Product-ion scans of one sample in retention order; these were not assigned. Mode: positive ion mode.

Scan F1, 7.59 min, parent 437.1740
437.1711/9999|389.1794/1240|233.0625/1081|163.0720/899|185.1417/887|297.1790/887|298.0672/839|435.3033/826|189.1500/802|240.0917/790|130.1547/778|301.0744/778|123.1087/765|217.0153/765|435.1811/765|279.1443/741|366.1573/741|330.2216/729

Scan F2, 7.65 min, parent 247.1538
124.0814/9999|148.0804/4467|189.1045/1996|165.1063/1318|230.1420/1227|159.1778/1208|117.0655/1062|136.1035/1062|133.9621/1044|228.2220/1044|137.1748/1025|184.1994/1025|245.1376/989|144.0481/970|158.0986/970|125.0836/952|163.0890/952|115.0716/934

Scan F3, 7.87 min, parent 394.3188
394.3191/9999|134.0866/1759|323.2288/568|135.0888/418|322.2352/362|189.0768/341|150.0210/298|259.1057/295|226.9390/260|205.0991/242|283.1984/242|146.0880/239|324.2379/239|379.1685/235|82.0759/232|339.1473/232|362.2307/228|165.1159/225

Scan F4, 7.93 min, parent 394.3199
394.3198/9999|134.0901/4397|379.2901/2173|206.1013/1343|322.2295/967|323.2279/856|90.8936/582|179.1051/565|323.0125/565|245.0658/547|279.1858/547|189.0811/539|214.0753/539|262.1295/539|285.0186/539|125.0706/522|150.0214/522|323.2913/505

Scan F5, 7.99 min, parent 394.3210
394.3224/9999|134.0864/3835|379.2883/1804|302.7771/1576|187.1329/1401|349.2211/1261|175.0695/1208|206.1023/1208|162.9914/1138|148.0808/1086|219.1086/1068|324.2555/1068|106.0618/1033|188.0668/1033|274.9686/998|113.0518/981|158.9584/945|252.2488/945

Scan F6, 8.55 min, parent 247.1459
124.0766/9999|148.0740/1445|125.0779/1203|107.0510/684|165.1016/612|207.1079/534|233.0964/484|228.2057/477|149.0803/463|154.0654/456|222.1148/456|214.0307/449|83.0519/442|150.0844/427|221.0437/427|123.8641/406|191.1196/399|189.1063/392

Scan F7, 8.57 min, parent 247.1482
124.0774/9999|148.0744/2693|107.0523/2087|125.0801/1501|149.0816/974|107.0776/875|163.0753/785|164.0795/656|149.0478/636|108.0559/616|200.0899/586|175.1011/547|143.1490/527|152.0356/527|135.1028/487|82.9350/477|205.0979/477|123.0745/457

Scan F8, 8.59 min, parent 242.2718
142.1510/9999|242.2712/9960|186.2134/3342|100.1071/2462|184.1978/1863|130.1533/1849|187.2199/1620|143.1535/1467|122.1000/842|149.0827/842|196.0990/816|185.8205/804|169.0760/778|161.0998/752|146.0641/701|201.1052/676|124.0562/663|172.0747/663

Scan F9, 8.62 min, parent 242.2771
142.1532/9999|242.2759/8778|186.2185/3078|100.1078/2805|184.2003/2729|101.1156/1235|198.9920/1067|124.0806/1052|143.1601/1021|76.8971/960|168.0882/915|223.0786/915|131.1497/900|131.9455/900|160.1104/869|171.0730/869|226.2130/869|125.9725/854

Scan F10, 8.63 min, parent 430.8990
158.9601/9999|90.9732/5732|226.9432/4648|184.8797/1997|224.0892/1294|391.2944/975|182.8916/926|230.1166/926|91.9765/911|192.1340/911|117.0701/895|341.1789/895|385.3284/878|317.1871/862|429.2400/862|143.9962/846|296.9302/846|201.1064/831

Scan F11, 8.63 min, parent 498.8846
158.9595/9999|226.9450/5151|90.9726/3801|184.8837/2004|227.9483/1119|159.9608/910|162.9939/799|214.1554/799|496.4059/775|411.1949/750|439.7882/738|227.0330/689|252.8686/676|161.0099/664|432.4402/664|272.8509/652|320.8478/640|391.0860/640

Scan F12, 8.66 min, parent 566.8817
158.9627/9999|226.9507/9189|90.9751/2580|294.9341/1936|184.8858/1445|228.9509/1394|181.0384/1174|227.9532/1006|131.0933/954|389.0722/942|162.9105/903|184.9809/890|284.2864/890|159.9654/826|163.0285/813|193.0098/787|342.7999/787|282.9305/774

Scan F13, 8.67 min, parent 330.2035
124.0870/9999|165.1143/8207|148.0858/6337|207.1245/4543|230.1401/3813|166.0990/2964|196.0201/1595|231.1409/1581|125.0944/1489|84.0638/1291|125.0685/1231|190.1365/1110|126.0724/1094|240.2695/1094|172.1037/1079|159.1183/1003|166.1404/1003|271.2135/973

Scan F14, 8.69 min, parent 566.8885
226.9509/9999|158.9636/9779|90.9755/2710|294.9410/2678|184.8863/2430|227.0431/1511|89.8790/1090|173.0916/1090|63.0819/1075|227.9636/1075|175.0298/1059|311.2922/1044|293.0233/1028|122.9888/981|175.0009/981|159.9698/965|163.0067/965|210.1777/934

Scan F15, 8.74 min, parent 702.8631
226.9511/9999|158.9651/4917|90.9762/2656|294.9381/1876|362.9242/1578|241.9271/712|227.9606/684|679.5126/654|396.9346/635|286.1763/606|499.1716/597|91.9794/577|365.2471/577|207.1225/549|216.1450/549|295.9504/529|300.8922/520|166.0943/510

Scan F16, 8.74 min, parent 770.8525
226.9509/9999|158.9657/2727|294.9394/2727|362.9250/2254|90.9749/2237|154.9681/1380|227.9610/1346|373.2311/1346|470.8013/1311|612.9193/1206|193.0036/1189|228.7448/1153|245.1007/1136|195.0666/1102|364.9812/1066|437.1796/1049|200.9606/1014|216.9290/1014

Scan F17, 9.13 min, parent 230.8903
168.9240/9999|186.9349/5258|160.9104/4758|132.9047/3423|178.9188/3369|204.9449/3244|209.9509/2673|191.9420/2459|200.9456/2049|166.9261/1889|173.9241/1782|178.9942/1639|150.9147/1533|207.9612/1461|97.9925/1372|184.9390/1372|95.0886/1355|173.0574/1283

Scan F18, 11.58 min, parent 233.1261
198.9271/9999|216.9409/6581|230.9385/3786|133.0868/3086|183.9539/2922|185.0475/2922|106.9785/2881|208.9466/2881|173.0496/2756|148.9179/2715|158.9919/2715|215.9898/2715|191.9442/2676|154.9986/2634|168.9748/2634|212.9579/2634|122.9402/2593|174.9849/2593

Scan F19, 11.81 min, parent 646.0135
644.0068/9999|498.7090/1648|475.3145/1576|558.2651/1431|446.5308/1359|420.8290/1340|482.8857/1340|440.8193/1250|523.8297/1214|607.1637/1214|402.8891/1177|442.9631/1177|447.8742/1160|485.3132/1123|472.8668/1105|609.0658/1069|587.7040/1051|533.0928/1014

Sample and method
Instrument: maXis
Study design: Bacterial isolates from the International Space Station were extracted with 50% methanol and profiled by C18 LC-MS/MS in positive mode. The study pairs metabolomic data with metagenomes of each isolate. Runs include isolate samples, solvent and resuspension buffer blanks.
Sample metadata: method: C18 reversed phase, positive mode, maXis Impact; run type: blank
Data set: Metabolome vs Metagenome Project
